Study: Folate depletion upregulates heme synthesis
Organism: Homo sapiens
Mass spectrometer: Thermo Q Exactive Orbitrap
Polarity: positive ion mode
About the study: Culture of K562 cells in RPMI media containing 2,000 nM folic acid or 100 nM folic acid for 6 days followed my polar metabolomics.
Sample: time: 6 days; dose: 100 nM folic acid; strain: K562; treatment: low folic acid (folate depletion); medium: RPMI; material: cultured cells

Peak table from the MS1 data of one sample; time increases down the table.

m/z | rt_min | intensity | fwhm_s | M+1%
828.090 | 11.19 | 1.4e6 | 30 | -
177.051 | 11.19 | 1.1e6 | 13 | -
123.055 | 11.19 | 5.9e5 | 26 | -
828.592 | 11.19 | 5.8e5 | 33 | -
994.108 | 11.19 | 1.5e5 | 33 | -
831.920 | 11.19 | 1.5e5 | 30 | -
116.034 | 11.19 | 1.4e5 | 13 | -
538.084 | 11.19 | 1.3e5 | 11 | -
172.061 | 11.19 | 1.3e5 | 15 | -
78.881 | 11.19 | 1.3e5 | 30 | -
154.086 | 11.19 | 1.2e5 | 89 | -
252.993 | 11.19 | 1.1e5 | 33 | -
78.865 | 11.19 | 1.1e5 | 13 | -
492.093 | 11.19 | 9.4e4 | 9 | -
709.649 | 11.23 | 1.2e6 | 33 | -
621.069 | 11.23 | 8.4e5 | 33 | -
457.109 | 11.23 | 2.4e5 | 17 | -
713.219 | 11.23 | 1.6e5 | 37 | -
149.056 | 11.23 | 1.3e5 | 24 | -
319.161 | 11.23 | 1.2e5 | 11 | -
621.695 | 11.26 | 1.4e6 | 30 | -
827.923 | 11.26 | 1.1e6 | 33 | 91
631.171 | 11.26 | 8.6e5 | 11 | 23
343.054 | 11.26 | 8.5e5 | 15 | 12
621.820 | 11.26 | 7.5e5 | 30 | -
110.035 | 11.26 | 7.0e5 | 9 | -
827.757 | 11.26 | 4.5e5 | 24 | -
158.045 | 11.26 | 3.5e5 | 17 | -
623.694 | 11.26 | 3.3e5 | 26 | -
134.045 | 11.26 | 2.9e5 | 22 | -
404.203 | 11.26 | 2.8e5 | 11 | -
993.908 | 11.26 | 2.6e5 | 28 | -
712.934 | 11.26 | 2.4e5 | 26 | -
993.307 | 11.26 | 2.3e5 | 35 | -
199.033 | 11.26 | 2.2e5 | 13 | -
269.077 | 11.26 | 1.7e5 | 13 | -
241.082 | 11.26 | 1.6e5 | 11 | -
415.099 | 11.26 | 1.5e5 | 17 | -
316.078 | 11.26 | 1.3e5 | 13 | -
109.101 | 11.26 | 1.1e5 | 516 | -
342.140 | 11.26 | 1.1e5 | 11 | -
452.152 | 11.26 | 1.0e5 | 13 | -
679.205 | 11.30 | 7.6e5 | 11 | 27
712.077 | 11.30 | 7.0e5 | 31 | -
287.087 | 11.30 | 4.9e5 | 15 | -
375.095 | 11.30 | 4.7e5 | 15 | -
408.162 | 11.30 | 4.6e5 | 13 | 16
623.569 | 11.30 | 4.3e5 | 41 | -
621.946 | 11.30 | 3.8e5 | 30 | -
283.019 | 11.30 | 3.4e5 | 15 | -
127.039 | 11.30 | 3.3e5 | 15 | -
261.037 | 11.30 | 3.3e5 | 15 | -
830.756 | 11.30 | 3.3e5 | 28 | 47
225.016 | 11.30 | 3.2e5 | 13 | -
710.936 | 11.30 | 2.3e5 | 15 | -
128.046 | 11.30 | 2.2e5 | 15 | -
207.006 | 11.30 | 1.9e5 | 13 | -
299.051 | 11.30 | 1.7e5 | 15 | -
375.147 | 11.30 | 1.2e5 | 13 | -
298.053 | 11.30 | 1.2e5 | 26 | -
375.083 | 11.30 | 1.2e5 | 13 | -
623.318 | 11.34 | 6.3e5 | 37 | -
712.507 | 11.34 | 4.9e5 | 46 | -
397.097 | 11.34 | 4.0e5 | 15 | -
330.093 | 11.34 | 3.4e5 | 17 | -
449.077 | 11.34 | 2.8e5 | 13 | -
242.077 | 11.34 | 1.2e5 | 13 | -
187.000 | 11.37 | 1.1e6 | 15 | -
243.026 | 11.37 | 6.6e5 | 13 | -
140.995 | 11.37 | 5.0e5 | 17 | -
208.982 | 11.37 | 2.5e5 | 17 | -
380.083 | 11.37 | 2.4e5 | 15 | -
623.068 | 11.37 | 2.2e5 | 15 | -
993.708 | 11.37 | 2.2e5 | 39 | -
831.091 | 11.37 | 2.2e5 | 31 | -
623.819 | 11.37 | 2.1e5 | 24 | -
831.257 | 11.37 | 1.5e5 | 31 | -
260.053 | 11.37 | 1.2e5 | 11 | -
172.116 | 11.37 | 1.1e5 | 92 | -
244.093 | 11.37 | 1.0e5 | 15 | -
281.098 | 11.37 | 1.0e5 | 26 | -
712.220 | 11.41 | 8.1e5 | 35 | -
623.444 | 11.41 | 5.8e5 | 35 | -
712.650 | 11.41 | 5.2e5 | 26 | -
623.193 | 11.41 | 4.5e5 | 31 | -
406.062 | 11.41 | 2.3e5 | 15 | -
746.099 | 11.41 | 1.5e5 | 13 | -
404.026 | 11.41 | 1.4e5 | 17 | -
230.964 | 11.41 | 9.5e4 | 15 | -
712.363 | 11.45 | 8.0e5 | 37 | -
157.025 | 11.45 | 5.5e5 | 13 | -
309.129 | 11.45 | 3.6e5 | 11 | -
712.792 | 11.45 | 2.9e5 | 37 | -
830.923 | 11.45 | 2.9e5 | 28 | -
257.077 | 11.45 | 2.3e5 | 22 | -
121.003 | 11.45 | 1.5e5 | 13 | -
313.064 | 11.45 | 1.5e5 | 11 | -
314.048 | 11.45 | 1.4e5 | 17 | -
119.086 | 11.45 | 1.3e5 | 399 | -
139.014 | 11.45 | 1.3e5 | 9 | -
410.094 | 11.45 | 1.1e5 | 13 | -
271.056 | 11.45 | 9.6e4 | 13 | -
484.277 | 11.48 | 4.3e5 | 17 | -
263.087 | 11.48 | 4.1e5 | 15 | -
711.933 | 11.48 | 3.0e5 | 31 | -
181.009 | 11.48 | 1.9e5 | 33 | -
197.092 | 11.48 | 1.6e5 | 48 | -
292.066 | 11.48 | 1.3e5 | 20 | -
279.102 | 11.48 | 1.0e5 | 107 | -
830.422 | 11.48 | 9.7e4 | 11 | -
284.197 | 11.52 | 2.4e5 | 44 | -
262.139 | 11.52 | 2.4e5 | 13 | -
830.589 | 11.52 | 2.3e5 | 44 | -
996.705 | 11.52 | 9.4e4 | 15 | -
290.146 | 11.56 | 5.4e5 | 15 | 14
290.098 | 11.56 | 4.8e5 | 20 | 14
339.264 | 11.56 | 3.5e5 | 181 | 24
323.069 | 11.56 | 2.1e5 | 15 | -
278.098 | 11.56 | 1.4e5 | 18 | -
330.043 | 11.56 | 1.2e5 | 17 | -
325.088 | 11.56 | 1.1e5 | 24 | -
175.144 | 11.59 | 1.2e5 | 17 | -
645.132 | 11.59 | 1.2e5 | 15 | -
308.109 | 11.59 | 9.9e4 | 22 | -
294.072 | 11.59 | 9.2e4 | 11 | -
351.067 | 11.63 | 9.0e5 | 15 | 13
309.129 | 11.63 | 7.2e5 | 9 | -
139.087 | 11.63 | 5.6e5 | 31 | -
362.063 | 11.63 | 2.7e5 | 13 | 24
261.037 | 11.63 | 2.6e5 | 13 | -
310.113 | 11.63 | 2.2e5 | 7 | -
329.060 | 11.63 | 1.1e5 | 17 | -
164.067 | 11.63 | 1.1e5 | 42 | -
330.073 | 11.66 | 1.4e5 | 31 | -
234.077 | 11.70 | 4.6e5 | 20 | -
129.139 | 11.70 | 3.2e5 | 26 | -
72.081 | 11.70 | 2.0e5 | 28 | -
89.107 | 11.70 | 1.1e5 | 28 | -
467.997 | 11.70 | 1.0e5 | 15 | -
203.151 | 11.74 | 6.1e5 | 17 | -
494.108 | 11.74 | 4.0e5 | 17 | 17
168.990 | 11.74 | 1.8e5 | 11 | -
489.967 | 11.74 | 1.0e5 | 11 | -
250.051 | 11.74 | 1.0e5 | 17 | -
112.112 | 11.74 | 9.4e4 | 17 | -
238.038 | 11.77 | 4.1e5 | 15 | -
613.211 | 11.77 | 1.3e5 | 13 | -
150.979 | 11.77 | 1.1e5 | 11 | -
143.082 | 11.77 | 9.8e4 | 37 | -
308.082 | 11.81 | 1.5e6 | 13 | 28
277.103 | 11.81 | 6.4e5 | 13 | 13
484.117 | 11.81 | 3.8e5 | 13 | -
231.044 | 11.81 | 2.9e5 | 13 | -
259.092 | 11.81 | 2.8e5 | 13 | -
657.125 | 11.81 | 2.4e5 | 13 | -
651.110 | 11.81 | 2.2e5 | 13 | -
344.182 | 11.81 | 1.9e5 | 13 | -
590.090 | 11.81 | 1.3e5 | 13 | -
355.074 | 11.81 | 1.2e5 | 13 | -
275.567 | 11.81 | 1.1e5 | 13 | -
285.072 | 11.85 | 4.8e5 | 15 | -
180.087 | 11.88 | 5.1e5 | 61 | -
195.025 | 11.88 | 2.3e5 | 13 | -
251.000 | 11.88 | 1.4e5 | 544 | -
545.137 | 11.88 | 1.3e5 | 15 | -
388.110 | 11.88 | 1.3e5 | 13 | -
263.087 | 11.92 | 1.3e6 | 13 | 12
245.077 | 11.92 | 8.5e5 | 13 | -
331.077 | 11.92 | 7.6e5 | 15 | 13
249.072 | 11.92 | 5.6e5 | 13 | -
279.082 | 11.92 | 3.4e5 | 20 | -
444.032 | 11.92 | 2.6e5 | 28 | -
315.174 | 11.92 | 2.1e5 | 329 | -
219.098 | 11.92 | 1.8e5 | 26 | -
164.128 | 11.92 | 1.6e5 | 26 | -
215.030 | 11.92 | 1.5e5 | 11 | -
171.040 | 11.92 | 1.3e5 | 13 | -
259.021 | 11.92 | 1.1e5 | 15 | -
385.134 | 11.92 | 1.1e5 | 13 | -
159.117 | 11.92 | 1.1e5 | 483 | -
520.972 | 11.96 | 1.1e6 | 15 | 21
239.139 | 11.96 | 1.1e6 | 179 | 14
519.110 | 11.96 | 5.9e5 | 15 | 23
162.076 | 11.96 | 5.5e5 | 70 | -
277.199 | 11.96 | 5.4e5 | 537 | 9
320.061 | 11.96 | 3.0e5 | 17 | -
172.024 | 11.96 | 2.9e5 | 31 | -
528.926 | 11.96 | 2.4e5 | 17 | -
321.093 | 11.96 | 2.1e5 | 13 | -
522.923 | 11.96 | 1.3e5 | 17 | -
547.142 | 11.96 | 1.2e5 | 11 | -
302.051 | 11.96 | 1.1e5 | 15 | -
355.098 | 11.96 | 1.1e5 | 28 | -
186.149 | 11.96 | 9.3e4 | 466 | -
216.050 | 11.96 | 9.2e4 | 50 | -
152.092 | 11.99 | 1.0e6 | 42 | -
344.061 | 11.99 | 8.2e5 | 15 | 17
547.973 | 11.99 | 5.9e5 | 15 | 26
524.956 | 11.99 | 3.3e5 | 17 | -
312.035 | 11.99 | 1.6e5 | 26 | -
421.109 | 11.99 | 1.2e5 | 15 | -
243.026 | 12.03 | 1.0e6 | 15 | 8
309.129 | 12.03 | 5.3e5 | 15 | -
523.973 | 12.03 | 4.6e5 | 17 | 22
342.140 | 12.03 | 2.8e5 | 11 | -
97.029 | 12.03 | 1.6e5 | 13 | -
380.083 | 12.03 | 1.4e5 | 13 | -
563.950 | 12.03 | 1.2e5 | 15 | -
279.159 | 12.03 | 1.1e5 | 262 | -
268.104 | 12.03 | 9.7e4 | 39 | -
214.099 | 12.03 | 9.3e4 | 48 | -
176.995 | 12.07 | 7.8e5 | 15 | -
269.029 | 12.07 | 6.4e5 | 20 | 13
225.016 | 12.07 | 5.7e5 | 15 | -
127.039 | 12.07 | 4.2e5 | 20 | -
310.113 | 12.07 | 3.1e5 | 15 | -
393.078 | 12.07 | 2.4e5 | 17 | -
338.342 | 12.07 | 2.0e5 | 338 | -
308.044 | 12.07 | 2.0e5 | 17 | -
225.040 | 12.07 | 1.7e5 | 31 | -
188.116 | 12.07 | 1.5e5 | 13 | -
441.099 | 12.07 | 1.5e5 | 11 | -
155.107 | 12.07 | 1.4e5 | 533 | -
292.103 | 12.07 | 1.3e5 | 11 | -
207.006 | 12.07 | 1.3e5 | 13 | -
846.944 | 12.07 | 1.2e5 | 15 | -
338.064 | 12.07 | 1.2e5 | 11 | 37
109.029 | 12.07 | 1.0e5 | 17 | -
376.051 | 12.07 | 1.0e5 | 15 | -
375.224 | 12.07 | 9.5e4 | 11 | -
621.820 | 12.07 | 9.5e4 | 22 | -
384.056 | 12.07 | 9.2e4 | 11 | -
314.964 | 12.10 | 3.3e5 | 15 | -
193.035 | 12.10 | 1.4e5 | 11 | -
304.066 | 12.10 | 1.3e5 | 20 | -
408.078 | 12.10 | 9.8e4 | 11 | -
139.003 | 12.10 | 9.1e4 | 9 | -
345.045 | 12.14 | 1.2e6 | 15 | 17
362.072 | 12.14 | 1.2e6 | 13 | 12
362.985 | 12.14 | 7.5e5 | 20 | 8
210.061 | 12.14 | 4.0e5 | 13 | -
256.030 | 12.14 | 2.8e5 | 15 | -
313.019 | 12.14 | 2.7e5 | 15 | -
175.024 | 12.14 | 1.1e5 | 11 | -
390.103 | 12.17 | 1.4e6 | 13 | 17
448.109 | 12.17 | 2.0e5 | 13 | -
297.057 | 12.17 | 1.1e5 | 15 | -
301.067 | 12.21 | 9.7e5 | 15 | 12
383.001 | 12.21 | 1.2e5 | 13 | -
243.061 | 12.25 | 3.7e5 | 15 | -
266.967 | 12.25 | 3.7e5 | 48 | -
367.027 | 12.25 | 2.4e5 | 13 | -
384.967 | 12.25 | 1.4e5 | 28 | -
273.072 | 12.28 | 3.9e5 | 15 | -
353.003 | 12.28 | 1.6e5 | 20 | -
464.082 | 12.28 | 1.3e5 | 15 | -
199.108 | 12.32 | 9.5e5 | 28 | 12
606.085 | 12.32 | 1.3e5 | 15 | -
211.108 | 12.32 | 1.0e5 | 48 | -
505.961 | 12.36 | 9.5e5 | 18 | 22
309.129 | 12.36 | 2.1e5 | 13 | -
527.942 | 12.36 | 1.3e5 | 18 | -
287.087 | 12.36 | 9.9e4 | 15 | -
306.093 | 12.39 | 1.1e5 | 11 | -
314.048 | 12.39 | 1.0e5 | 50 | -
328.075 | 12.39 | 9.8e4 | 11 | -
192.123 | 12.43 | 9.4e4 | 26 | -
360.093 | 12.50 | 1.2e5 | 20 | -
189.160 | 12.54 | 1.3e6 | 18 | 10
315.035 | 12.54 | 1.1e6 | 20 | 16
424.073 | 12.54 | 5.3e5 | 20 | 16
332.061 | 12.54 | 2.9e5 | 20 | 15
337.017 | 12.54 | 2.6e5 | 18 | -
407.046 | 12.54 | 1.2e5 | 22 | -
429.028 | 12.54 | 1.1e5 | 20 | -
424.102 | 12.58 | 3.2e5 | 13 | 15
210.040 | 12.58 | 1.8e5 | 18 | -
241.118 | 12.65 | 2.8e5 | 39 | -
185.129 | 12.68 | 2.0e5 | 26 | 26
369.250 | 12.72 | 4.0e5 | 24 | 20
218.114 | 12.72 | 1.2e5 | 57 | -
125.071 | 12.76 | 3.7e5 | 39 | -
340.063 | 12.76 | 2.7e5 | 24 | -
259.129 | 12.76 | 2.2e5 | 37 | -
933.609 | 12.76 | 2.1e5 | 9 | -
179.129 | 12.76 | 2.1e5 | 28 | -
412.941 | 12.76 | 1.0e5 | 52 | -
306.075 | 12.79 | 6.1e5 | 18 | 12
115.087 | 12.79 | 5.5e5 | 20 | -
328.057 | 12.79 | 1.3e5 | 18 | -
203.223 | 12.79 | 1.0e5 | 20 | -
357.250 | 12.83 | 3.6e5 | 26 | -
988.764 | 12.83 | 3.4e5 | 26 | -
390.959 | 12.83 | 2.3e5 | 35 | -
933.554 | 12.83 | 1.7e5 | 9 | 160
884.684 | 12.83 | 1.5e5 | 20 | -
163.133 | 12.83 | 1.0e5 | 212 | -
988.587 | 12.87 | 2.6e5 | 28 | -
934.000 | 12.87 | 1.4e5 | 24 | -
934.112 | 12.87 | 1.4e5 | 9 | -
70.065 | 12.87 | 9.3e4 | 20 | -
988.528 | 12.90 | 2.4e5 | 26 | -
372.035 | 12.90 | 2.3e5 | 18 | -
988.882 | 12.90 | 2.0e5 | 9 | -
988.822 | 12.90 | 1.8e5 | 31 | -
884.631 | 12.90 | 1.8e5 | 13 | -
884.737 | 12.90 | 1.4e5 | 13 | -
97.029 | 12.90 | 1.0e5 | 42 | -
621.319 | 12.90 | 9.9e4 | 11 | -
884.472 | 12.90 | 9.8e4 | 15 | -
405.010 | 12.94 | 4.7e5 | 15 | 11
988.704 | 12.94 | 4.2e5 | 22 | -
933.834 | 12.94 | 2.5e5 | 24 | -
598.069 | 12.94 | 2.1e5 | 15 | 22
603.025 | 12.94 | 1.3e5 | 15 | -
933.721 | 12.98 | 2.3e5 | 28 | -
933.666 | 12.98 | 2.1e5 | 24 | -
933.945 | 12.98 | 2.1e5 | 18 | -
988.410 | 12.98 | 1.7e5 | 24 | -
523.999 | 13.01 | 9.9e5 | 20 | 14
933.778 | 13.01 | 2.6e5 | 31 | -
988.646 | 13.01 | 2.5e5 | 31 | -
563.978 | 13.01 | 2.4e5 | 20 | 25
988.470 | 13.01 | 1.8e5 | 35 | -
567.947 | 13.01 | 1.1e5 | 22 | -
933.501 | 13.01 | 9.4e4 | 9 | -
545.967 | 13.05 | 5.5e5 | 20 | 25
393.078 | 13.05 | 2.7e5 | 24 | -
884.580 | 13.05 | 1.4e5 | 9 | -
494.108 | 13.05 | 1.3e5 | 18 | -
376.051 | 13.05 | 1.2e5 | 24 | -
335.145 | 13.05 | 1.1e5 | 59 | -
358.040 | 13.05 | 9.1e4 | 28 | -
243.158 | 13.09 | 3.1e5 | 24 | 25
933.557 | 13.09 | 1.1e5 | 9 | 115
455.081 | 13.12 | 8.3e5 | 15 | 17
144.102 | 13.12 | 5.1e5 | 22 | -
229.118 | 13.12 | 1.7e5 | 26 | -
477.064 | 13.12 | 1.4e5 | 13 | -
258.110 | 13.12 | 1.1e5 | 20 | -
161.129 | 13.16 | 9.0e5 | 20 | 9
988.883 | 13.16 | 1.9e5 | 11 | -
715.144 | 13.23 | 1.7e5 | 44 | -
72.081 | 13.27 | 2.8e5 | 135 | -
185.092 | 13.27 | 1.7e5 | 39 | -
155.082 | 13.30 | 4.2e5 | 31 | -
659.517 | 13.30 | 1.6e5 | 35 | -
884.687 | 13.30 | 1.1e5 | 7 | -
612.695 | 13.34 | 4.1e5 | 35 | -
612.552 | 13.34 | 1.9e5 | 17 | -
137.065 | 13.38 | 2.8e5 | 15 | -
571.916 | 13.38 | 1.8e5 | 13 | -
715.228 | 13.41 | 1.3e5 | 24 | -
952.522 | 13.41 | 9.5e4 | 13 | 87
714.560 | 13.45 | 1.1e6 | 35 | -
659.748 | 13.45 | 8.3e5 | 37 | -
137.066 | 13.45 | 3.8e5 | 11 | -
189.087 | 13.45 | 2.1e5 | 26 | -
857.370 | 13.45 | 1.8e5 | 39 | -
157.170 | 13.45 | 1.1e5 | 81 | -
396.015 | 13.45 | 9.2e4 | 13 | -
714.643 | 13.49 | 1.3e6 | 31 | -
714.727 | 13.49 | 1.2e6 | 31 | -
659.826 | 13.49 | 8.8e5 | 33 | -
714.977 | 13.49 | 5.6e5 | 37 | -
137.077 | 13.49 | 4.7e5 | 28 | -
612.767 | 13.49 | 4.5e5 | 35 | -
715.060 | 13.49 | 3.6e5 | 11 | -
779.701 | 13.49 | 3.4e5 | 31 | -
779.792 | 13.49 | 3.0e5 | 33 | -
779.337 | 13.49 | 2.9e5 | 24 | -
857.269 | 13.49 | 2.4e5 | 13 | -
779.884 | 13.49 | 2.2e5 | 24 | -
612.981 | 13.49 | 1.8e5 | 35 | -
137.114 | 13.49 | 1.5e5 | 15 | -
187.127 | 13.49 | 1.0e5 | 533 | -
714.894 | 13.52 | 9.0e5 | 37 | -
714.476 | 13.52 | 6.8e5 | 31 | 149
659.903 | 13.52 | 6.6e5 | 35 | -
659.594 | 13.52 | 6.2e5 | 33 | -
289.139 | 13.52 | 6.0e5 | 24 | 13
779.610 | 13.52 | 4.4e5 | 31 | -
367.135 | 13.52 | 4.1e5 | 13 | 14
612.623 | 13.52 | 3.9e5 | 26 | -
714.393 | 13.52 | 3.4e5 | 20 | -
660.133 | 13.52 | 2.7e5 | 31 | -
857.671 | 13.52 | 2.2e5 | 22 | -
857.572 | 13.52 | 1.9e5 | 26 | -
613.053 | 13.52 | 1.8e5 | 15 | -
665.129 | 13.52 | 1.8e5 | 11 | -
258.061 | 13.52 | 1.7e5 | 13 | -
194.045 | 13.52 | 1.5e5 | 13 | -
304.066 | 13.56 | 9.0e5 | 13 | 13
234.077 | 13.56 | 6.7e5 | 15 | -
360.033 | 13.56 | 6.0e5 | 11 | -
137.076 | 13.56 | 3.8e5 | 35 | -
612.838 | 13.56 | 3.5e5 | 33 | -
276.071 | 13.56 | 2.8e5 | 13 | -
286.056 | 13.56 | 2.8e5 | 13 | -
555.147 | 13.56 | 1.8e5 | 9 | -
